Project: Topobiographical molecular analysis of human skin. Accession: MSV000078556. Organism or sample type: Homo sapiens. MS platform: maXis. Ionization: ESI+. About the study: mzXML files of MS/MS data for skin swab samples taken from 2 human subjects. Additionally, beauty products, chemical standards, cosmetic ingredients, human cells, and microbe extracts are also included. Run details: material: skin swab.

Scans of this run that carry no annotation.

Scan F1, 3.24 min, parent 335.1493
105.0342 18
107.0371 9
116.9595 9
133.0997 9
149.0594 32
150.0633 19
153.0914 11
163.0271 14
178.9995 16
181.0416 9
181.0924 9
193.0863 12
195.0639 8
197.0125 21
216.0246 11
230.0103 11
230.0700 100
231.0685 12
231.1333 11
232.0669 9
232.1076 10
283.0310 10
285.0639 15
297.1774 10
298.2141 9
299.1487 9
301.1499 10
315.1865 10
316.1347 9
317.1652 9
317.1981 11
319.1943 16
320.0953 9
321.1158 11
333.1615 11
335.1472 12

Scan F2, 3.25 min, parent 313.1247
105.0343 52
107.0515 6
108.0184 7
110.0321 6
117.0692 6
128.1441 7
133.0653 6
141.0677 6
143.0864 6
149.0613 100
150.0620 12
151.0396 47
152.0428 8
157.1224 6
169.0480 7
176.0579 6
177.0935 5
189.0684 6
189.0948 6
190.0840 7
195.0981 6
199.0717 6
209.1184 7
223.0780 6
237.0969 8
251.0964 6
253.0616 7
257.1537 7
261.1824 9
277.1830 6
279.1376 21
280.1437 12
293.0353 6
295.0813 19
297.1455 11
311.1420 8

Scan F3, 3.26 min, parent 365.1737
86.0836 40
121.0630 49
145.0093 45
147.0490 45
151.0417 40
152.0403 57
153.0496 43
163.0792 47
165.0784 57
167.0697 38
179.0355 45
185.1039 36
194.0932 43
217.0867 47
217.1218 45
227.1187 45
238.1192 51
243.0999 85
244.1114 55
249.1130 43
251.1221 100
253.1396 43
275.1627 49
279.1511 43
281.1378 45
285.2698 49
286.0662 49
297.1816 43
301.0637 57
307.1554 45
309.1657 40
317.8855 55
319.2162 43
332.1828 47
335.1754 45
346.1603 40

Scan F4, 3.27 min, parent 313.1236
99.0446 4
105.0340 28
106.0377 9
107.0823 4
135.1212 5
142.0723 4
149.0590 100
150.0637 8
151.0376 10
151.1119 5
155.0805 4
161.1275 4
163.1020 4
169.0485 4
176.0526 5
177.1279 4
193.1180 4
201.0119 4
201.1614 4
209.1574 4
217.1599 4
223.0798 6
225.1633 5
229.0737 5
248.1757 4
259.2046 4
261.1818 7
263.0470 4
265.0500 4
267.0542 4
271.0589 4
275.2057 4
283.0779 4
295.0795 4
297.1267 5
298.2003 4

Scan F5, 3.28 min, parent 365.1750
77.0778 36
99.0446 34
119.0892 36
122.0384 48
123.0490 43
151.0686 40
159.1136 28
164.1320 33
179.1100 43
192.0930 50
195.1009 86
196.0982 45
202.1043 34
209.1114 33
213.1732 33
222.0565 43
223.1214 40
243.0978 100
251.1171 41
256.0326 41
256.0549 36
261.0992 38
277.1384 50
282.0886 50
286.1166 38
291.1630 47
295.2209 41
301.0981 47
303.0297 33
309.1580 28
313.1826 43
322.0249 43
345.1785 36
347.1501 40
349.1966 29
363.1687 69

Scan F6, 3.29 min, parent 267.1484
107.0844 27
119.0826 22
128.0676 22
129.0707 42
131.0889 22
137.0974 23
147.0803 23
149.1321 23
151.0490 31
152.9807 21
160.9938 21
165.0936 29
169.1002 22
175.1147 22
179.0674 22
181.0817 23
182.1051 28
185.0602 24
203.1373 21
206.0721 28
213.0978 24
214.1235 26
221.0829 21
224.1323 26
227.0108 21
229.1276 21
233.1172 32
235.0702 24
235.1373 23
239.0005 21
243.0656 23
245.0435 29
248.1287 23
248.2101 22
251.1317 23
265.1393 100

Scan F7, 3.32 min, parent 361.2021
95.0473 6
97.0288 8
105.0328 49
125.0919 6
128.0743 6
129.0685 6
141.0220 8
143.1073 11
149.0981 6
151.0759 6
151.1092 9
153.0569 6
155.0805 6
159.0672 6
163.0758 100
164.0791 36
165.0916 7
181.0901 9
183.1407 7
189.0881 10
199.0740 6
207.1352 6
210.1563 6
221.1102 7
223.0382 7
223.0739 7
242.1149 6
271.1341 6
284.6857 7
285.1136 8
289.1816 8
291.1933 8
317.1419 8
324.9571 6
327.2183 10
334.1678 6

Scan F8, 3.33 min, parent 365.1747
123.0421 51
167.0666 46
167.1000 27
171.1255 25
185.1134 30
189.0822 27
191.0584 24
195.0987 24
197.0963 25
206.0923 26
207.0638 26
209.0799 33
221.1141 29
232.1017 33
243.1015 27
250.1152 29
250.1530 24
251.1263 100
252.1309 58
265.1441 30
269.0758 27
271.1245 27
271.1965 27
277.1396 29
280.1487 29
290.1192 29
291.1563 44
291.2025 35
293.1420 51
294.1323 25
309.1666 89
313.1182 31
349.1952 38
363.1405 35
363.1756 32
363.2055 32

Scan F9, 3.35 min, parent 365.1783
105.0329 30
121.0653 30
126.1088 39
127.0729 57
137.1394 30
142.0795 31
149.0934 27
154.0869 31
163.1072 30
185.1177 30
190.9266 32
193.0892 30
209.1087 27
211.1059 31
215.1082 30
217.0852 30
225.0919 34
239.1390 27
251.1244 32
252.1209 32
258.9584 34
259.8101 32
263.1182 31
265.0956 27
267.0500 31
270.1368 34
289.0636 28
308.1494 30
309.1636 100
318.1267 34
335.1683 27
341.0431 28
345.1382 34
347.1837 28
362.2054 28
363.1834 34

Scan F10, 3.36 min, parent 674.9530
95.0927 9
115.0516 9
149.0656 11
163.0777 9
169.0823 10
177.1121 8
211.1319 8
212.0892 8
259.1024 8
263.1375 9
269.1606 8
280.1387 10
315.1091 8
333.1584 10
335.1790 16
336.1919 12
337.1069 57
337.2097 8
343.1558 14
365.1355 100
445.2724 8
490.6816 10
497.2168 9
510.1655 9
529.2371 8
544.7446 8
560.1982 8
585.1371 8
624.1894 8
641.5748 8
663.8942 8
672.3991 14
672.5584 8
672.9227 9
673.3165 14
673.4024 8

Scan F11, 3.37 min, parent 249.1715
117.0692 54
117.0917 78
121.0652 62
123.0443 65
142.0652 57
145.0983 57
156.0800 62
159.0824 59
165.9148 51
177.1280 54
179.0702 68
188.0665 57
189.1254 59
192.0924 62
197.1354 68
203.1402 59
209.0688 100
210.0441 70
216.0784 57
219.0943 62
220.0260 54
224.0521 51
228.0537 54
230.1081 41
232.0846 68
233.0719 51
233.1532 49
239.0867 57
239.9790 54
247.0917 65

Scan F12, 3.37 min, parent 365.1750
93.0652 42
105.0695 45
107.0165 51
123.1104 45
125.0949 45
131.1094 42
133.0608 42
133.1021 45
137.0975 43
141.0953 45
144.0652 45
154.1584 43
167.0743 42
171.0709 45
181.0507 45
183.0993 83
211.1376 53
230.0526 42
243.1464 42
251.1251 91
252.1348 42
257.1219 43
265.0016 42
268.0494 45
277.1418 47
289.1413 47
291.1593 58
293.0762 42
295.0912 47
298.0872 49
309.1630 55
317.1628 42
345.2466 43
346.1916 57
348.2662 43
363.1840 100

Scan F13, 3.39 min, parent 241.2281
95.0862 14
100.9892 16
123.1201 43
138.0980 14
143.1075 39
146.9767 14
152.0404 16
163.0761 100
164.0774 31
167.1060 14
173.0441 18
173.1288 16
175.0280 16
178.0871 16
181.0818 20
185.1117 15
193.1023 18
194.0877 17
195.0528 16
207.1408 14
209.0731 20
209.1543 30
217.0417 16
219.0009 15
219.0589 16
220.0898 30
223.1317 25
224.1413 21
225.1519 16
226.1461 20
231.1092 17
232.0835 25
232.9900 18
239.1269 40
239.1646 25

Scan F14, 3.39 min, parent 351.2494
115.0729 35
123.0817 28
145.1079 32
155.0384 29
159.1124 36
184.0718 29
186.0923 37
191.1109 29
197.0070 29
214.1033 29
222.0922 36
232.0835 49
233.0822 31
235.0929 95
236.0957 37
253.0669 32
258.0760 33
259.1247 31
262.1386 31
263.1117 40
268.1438 33
275.1034 32
278.1091 35
289.1349 45
290.8612 29
293.1384 57
307.1458 100
308.1492 33
314.1180 29
315.1607 41
331.1546 29
331.2068 29
347.1389 48
349.0532 31
349.1611 51
349.1980 61

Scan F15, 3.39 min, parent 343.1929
102.0931 4
105.0335 44
105.0797 4
106.0364 7
107.0824 7
108.0205 4
123.0464 4
125.0905 5
135.0820 4
143.1048 5
148.9817 4
155.1028 5
163.0757 100
164.0792 30
181.0497 7
186.1465 5
193.1306 5
193.1553 4
195.1084 4
196.0509 4
203.1091 5
213.0108 5
235.1252 5
236.1201 6
256.1600 5
278.0992 5
284.0925 5
287.1569 5
293.1733 5
293.2165 6
298.0803 5
308.1807 5
309.0434 7
309.2032 9
311.1787 8
341.1691 6

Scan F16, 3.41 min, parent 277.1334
97.1013 32
121.1002 35
123.0773 33
137.0998 40
155.1003 35
165.1346 32
175.0726 37
176.0790 38
177.1634 25
187.1161 32
190.1005 40
191.0556 32
191.1408 32
205.0432 45
205.1554 37
209.0712 42
210.9787 42
213.9142 35
215.0206 42
217.0826 48
223.1680 55
229.1548 32
232.0804 32
241.1323 33
254.0831 33
257.2504 35
262.1430 95
262.1901 43
267.1290 37
268.0982 35
268.1536 48
275.0791 32
275.1212 47
277.1364 100

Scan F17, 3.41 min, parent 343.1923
105.0335 31
119.0795 5
135.0773 4
140.9961 4
155.1102 4
163.0749 100
164.0788 13
171.0943 4
182.0489 4
183.0616 4
184.0529 4
184.0960 6
193.0851 4
193.1222 4
203.1033 4
205.1172 6
207.0981 4
207.1296 4
208.1122 5
209.1115 5
211.1672 4
215.0876 4
215.1226 5
217.1394 6
221.0741 4
221.1125 4
225.1754 4
247.9346 4
265.1375 4
272.1796 4
275.1594 4
293.1715 4
300.1227 4
309.2100 5
311.1940 4
312.2356 4

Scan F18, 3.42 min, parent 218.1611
101.0591 5
102.0669 3
111.0444 11
112.0490 6
129.0545 22
147.0666 4
148.8506 5
157.0650 3
159.0321 3
183.1019 10
184.1037 4
201.1116 100
202.1133 12
215.0235 3

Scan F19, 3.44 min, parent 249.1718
105.0675 49
125.0237 51
137.0625 49
143.0361 71
149.0933 76
153.0938 49
185.0549 54
186.0569 54
191.1518 54
192.0930 63
197.0655 49
197.0906 59
201.1501 63
203.1798 54
207.1210 59
219.0803 59
221.1184 46
229.0950 61
231.1696 68
247.0957 46
247.1301 100

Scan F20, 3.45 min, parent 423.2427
107.0885 7
111.0082 8
123.0817 7
158.9770 7
161.1275 7
165.0886 7
171.0527 7
177.1173 7
191.1435 8
197.0181 7
207.1095 8
213.1298 7
215.0147 11
215.1301 7
223.0938 100
224.0962 7
225.1070 14
242.1181 9
247.1120 7
265.1472 7
279.1611 8
293.2225 8
347.0798 10
361.1427 7
380.1880 9
381.1501 7
383.1302 7
385.2288 7
387.1902 13
390.2359 8
393.4709 8
421.1411 7
421.1809 9
421.2195 12
421.2605 13
423.2400 17

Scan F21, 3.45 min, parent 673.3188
106.0438 8
108.0175 9
110.0404 11
111.0459 8
123.0773 9
131.0869 13
133.0652 8
140.0465 8
141.0480 8
151.0389 76
152.0364 9
163.0756 11
171.1203 9
176.0816 8
181.0492 100
199.0559 9
213.0195 8
219.1156 8
233.1022 8
256.1663 10
267.1095 9
313.0930 42
314.0906 11
316.0661 12
327.1666 16
331.1542 23
332.1864 8
333.1620 12
343.1006 28
349.1646 12
385.1975 12
395.2279 8
554.6496 9
575.3335 9
666.9006 9
671.2863 13

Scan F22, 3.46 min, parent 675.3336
137.0617 12
141.0528 7
142.9387 7
149.0653 7
150.9123 7
151.0395 100
152.0399 20
163.0761 8
169.0489 23
173.1288 12
177.0513 7
177.1068 7
181.0498 12
191.1106 7
199.0602 7
219.1068 8
237.0866 9
269.0779 8
272.1567 7
313.0930 69
317.1452 7
327.1562 15
335.1865 13
336.9469 8
337.1037 43
342.0866 8
343.1031 11
345.1660 10
365.1360 63
365.1987 9
366.1527 11
366.1969 7
390.2282 8
435.1378 7
505.1393 7
598.5005 7

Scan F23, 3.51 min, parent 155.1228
75.9058 10
91.0523 16
93.0682 18
95.0454 8
95.0857 49
96.0891 9
97.0680 9
99.0472 21
99.0793 23
99.0981 10
101.0587 16
107.0854 10
109.0686 9
109.1016 100
110.1065 17
111.0794 24
111.1087 8
113.0604 10
114.8534 10
115.0431 8
119.0856 48
120.0865 11
127.1100 50
128.1239 11
131.0581 10
131.9462 9
135.1172 38
136.0914 8
137.0963 45
137.1184 13
139.0505 10
142.0534 8
145.0644 12
148.0562 10
153.0898 24
153.1269 19

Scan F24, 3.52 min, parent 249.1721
95.0862 62
96.9917 59
109.0686 74
109.1039 68
133.1021 100
139.0810 68
144.0723 74
149.1322 62
151.0638 56
152.0649 59
156.0626 97
191.1436 71
195.1639 62
213.0311 59
213.1260 65
219.1186 79
229.0766 68
231.1425 68
232.0259 59
247.1010 74
247.1292 53

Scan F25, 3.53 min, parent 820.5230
123.0774 35
133.0654 39
137.0649 41
143.1161 100
164.0888 37
228.1327 43
229.1199 45
298.8567 41
301.1536 36
317.1169 36
372.2159 36
378.2215 36
433.2222 41
439.2766 40
468.2455 37
499.2893 55
512.3046 35
514.7652 43
526.2318 37
531.2286 45
542.9594 41
547.2811 36
595.3627 37
609.2687 41
620.8162 36
655.8546 40
670.3769 40
697.3934 36
718.8118 37
730.1646 40
752.4196 43
776.8957 59
779.4217 35
780.4544 40
814.0054 36

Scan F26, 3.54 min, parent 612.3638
97.0257 14
107.0486 29
131.0503 8
133.0497 18
141.0954 6
147.0806 7
150.0772 10
171.1152 6
189.1269 10
190.1252 7
259.0815 9
262.1258 6
263.1375 7
283.1707 100
284.1728 27
295.1017 30
301.1765 10
307.1679 49
308.1741 10
331.1753 6
337.1136 10
343.1909 11
344.2043 6
349.1850 10
350.1773 8
357.1428 8
361.1846 11
379.1939 22
391.2046 9
433.2116 9
433.2718 7
463.2310 7
515.0629 7
609.3013 9
610.2358 9
610.3226 6

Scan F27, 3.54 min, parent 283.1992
105.0675 4
107.0493 100
108.0511 7
119.0892 4
123.1104 3
133.0642 8
137.1022 4
147.0804 5
148.0901 3
149.0570 3
159.0774 3
173.9381 4
181.1246 4
189.1264 13
264.1221 3

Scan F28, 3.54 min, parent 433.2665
107.0485 33
115.0397 6
125.0571 4
129.0691 8
131.0489 15
132.0492 5
133.0637 6
144.0576 6
145.0661 7
147.0783 9
149.0590 6
156.0552 6
173.0581 5
173.0981 15
174.1034 6
187.1105 13
188.1141 5
189.1288 13
203.0757 5
213.1328 7
233.0781 6
243.1026 6
245.1388 5
283.1679 8
289.1650 5
307.1688 100
308.1732 28
320.1711 4
343.1710 6
349.1795 21
350.1837 8
361.1790 43
362.1832 6
379.1930 6
380.2433 5
431.2092 5

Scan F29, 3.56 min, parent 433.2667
100.0106 8
107.0498 24
115.0520 10
121.0661 10
128.0663 9
131.0478 24
133.0658 11
144.0580 12
145.0602 10
146.0743 8
147.0824 16
149.0598 8
151.0418 8
167.0640 10
173.0579 14
173.0976 11
187.1100 21
189.1259 10
203.0650 12
213.1253 8
233.0738 14
234.0883 9
245.1426 11
297.1886 15
307.1698 100
308.1753 23
319.1717 11
333.2056 8
349.1776 19
361.1789 18
362.1801 12
379.1819 8
379.2351 11
380.1903 8
380.2541 8
396.2445 9

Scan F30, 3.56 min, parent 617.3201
96.0560 72
107.0844 60
166.0992 65
185.1036 55
189.1341 65
199.0606 58
210.0816 55
222.1604 58
227.2806 58
251.0247 58
254.1403 55
265.1484 100
284.1729 70
292.1852 70
303.1545 58
317.2054 55
321.1231 55
325.2226 55
335.1355 65
336.2101 62
337.1039 58
349.1982 58
353.0951 55
365.1416 58
385.1235 60
409.7503 58
421.1168 55
442.1607 55
443.2692 62
460.1837 68
488.6928 58
497.7178 62
500.3115 58
503.2643 58
524.6503 82
613.9741 68

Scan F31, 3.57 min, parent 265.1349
103.0564 6
104.0611 6
115.0540 38
116.0580 6
117.0689 9
118.0413 6
128.0628 7
130.0418 15
131.0468 7
145.0661 21
146.0718 8
147.0442 19
155.0610 14
156.0603 14
167.0721 10
173.0608 91
174.0636 18
175.0429 6
176.0420 8
185.0883 6
187.1487 6
190.0617 55
191.0661 14
203.0712 24
204.0707 8
205.0853 100
206.0881 22
213.1210 7
217.0864 52
220.1084 10
223.0949 7
235.0954 17
247.0825 6
248.1255 6
249.1491 11
263.1187 10

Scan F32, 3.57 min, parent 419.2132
115.0535 13
117.0693 18
123.0433 5
145.0643 21
146.0660 5
156.0592 6
157.0632 5
167.0697 28
173.0592 21
174.0632 5
181.0499 5
187.0732 6
190.0616 22
202.0639 5
203.0699 10
205.0855 100
206.0879 11
208.0512 5
217.0864 43
218.0871 6
219.0971 5
221.0589 6
223.0939 7
235.0964 39
236.1005 6
247.0937 14
254.0561 5
265.1050 29
323.1289 6
330.1115 18
331.1161 7
343.1131 5
351.1238 11
383.1483 22
384.1524 11
401.1589 25

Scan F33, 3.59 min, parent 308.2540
94.0652 52
105.0735 58
107.0535 44
122.0601 46
123.0640 48
136.0749 100
137.0857 42
149.0592 42
150.0924 44
151.0710 50
152.0724 48
162.0904 50
179.1320 74
183.1049 40
185.1359 44
192.1402 82
199.0014 52
202.1014 42
215.1456 44
231.1029 44
241.0796 54
245.1187 60
247.0836 46
247.1743 40
249.1788 40
263.2049 40
265.1729 40
268.1077 42
275.1691 48
290.2140 66
291.1577 60
291.2307 48
292.1169 46
292.1542 50
306.0968 58
306.1864 48

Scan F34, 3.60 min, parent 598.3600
98.1049 10
117.0713 8
124.9988 24
133.0629 8
137.0252 8
139.0035 8
139.0387 8
167.0755 10
167.1101 8
171.0083 9
184.0728 100
185.1061 10
186.0758 8
191.1077 8
195.0832 10
198.1106 11
222.9936 10
226.1099 11
229.0785 8
247.0805 8
269.1570 11
292.1577 9
297.0999 8
298.1727 8
323.1817 8
365.1587 12
386.1460 8
439.2612 9
494.1884 8
527.3171 10
535.1868 10
547.5269 11
579.2836 8
580.5333 10
596.3442 8
598.3596 10

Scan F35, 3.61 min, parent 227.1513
93.0697 8
95.0869 11
96.0891 6
105.0322 8
105.0674 10
107.0494 13
107.0850 27
108.0928 6
109.1005 13
115.0558 7
117.0700 8
119.0880 13
121.1018 9
125.0569 6
127.1128 6
133.1002 8
135.1169 44
136.1196 9
137.0993 6
145.0993 27
145.9301 8
149.0610 34
149.1328 8
154.0917 6
163.1116 100
163.9385 9
164.1159 38
170.0738 6
181.0496 7
181.1233 52
182.1239 11
191.1078 12
208.0892 6
209.1162 75
209.1532 11
210.1225 17

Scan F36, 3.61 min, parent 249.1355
97.0269 63
105.0339 77
122.0582 67
133.0653 100
135.0842 77
141.0693 63
145.1003 63
153.0741 80
159.1199 70
167.0742 63
170.1282 73
173.0058 73
186.0705 80
196.0063 67
200.0603 63
205.1627 67
209.9230 63
215.1401 67
218.0368 63
218.1249 67
230.1610 70
233.1083 80
238.1131 77

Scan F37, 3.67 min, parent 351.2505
99.0466 27
109.0645 24
121.0630 30
123.0398 24
129.0731 26
131.0707 24
133.0929 26
149.0946 21
165.0886 45
167.1066 17
188.1183 21
189.1231 22
191.0611 25
191.1106 26
193.1211 26
207.1410 25
215.0639 17
223.0281 20
230.1551 21
236.0560 27
255.0951 22
257.0772 24
261.0774 24
277.1451 26
283.1330 21
289.0583 22
291.1902 21
293.1749 28
293.2089 22
310.1593 24
315.2323 22
317.1946 24
334.2152 22
335.1536 22
349.1646 33
349.1978 100

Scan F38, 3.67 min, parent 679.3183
105.0634 5
105.1429 5
131.0874 8
154.0918 5
158.1133 5
176.0975 5
225.1157 5
229.0735 5
232.0410 6
237.1244 5
244.1332 5
258.1559 5
267.1355 5
307.1972 5
313.2201 5
317.1780 6
329.1460 5
335.1836 7
337.1043 51
337.1972 14
338.1067 12
339.1753 5
363.1688 6
365.1366 100
365.1866 7
366.1366 23
367.1490 8
367.2050 5
383.2568 5
393.2029 5
401.1472 5
431.2545 6
438.2395 5
490.2675 5
651.6909 6
655.8849 5

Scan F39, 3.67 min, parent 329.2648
95.0881 11
105.0326 13
108.0928 8
109.0624 7
116.0603 8
119.0883 7
123.0775 7
135.0427 7
136.1192 8
141.1236 7
149.0605 100
153.0906 8
175.1437 7
185.0793 7
189.0848 7
207.1410 9
209.0396 8
211.1650 11
227.0588 8
245.1283 7
251.0625 7
252.1063 7
253.1808 7
254.0610 8
256.1727 7
259.2047 8
263.0830 7
275.1972 11
279.1930 14
285.0905 7
286.0764 11
286.2879 7
293.1851 7
293.2053 7
298.0837 7
313.1934 10

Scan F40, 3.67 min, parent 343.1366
105.0332 58
106.0371 9
121.1002 5
133.1066 7
149.1370 4
151.0735 4
161.1326 4
163.0755 100
164.0788 16
169.0822 4
181.0487 8
183.0885 5
196.0370 4
202.9702 4
207.0966 4
224.1383 4
231.1303 4
237.1140 4
244.0866 4
245.1158 4
255.1427 4
257.1537 4
263.1277 5
263.1697 4
267.1590 4
271.1245 4
271.1965 4
299.2451 5
302.6769 5
304.0968 4
306.1771 8
309.1657 6
309.2121 13
311.2302 4
318.0982 4
341.2548 4
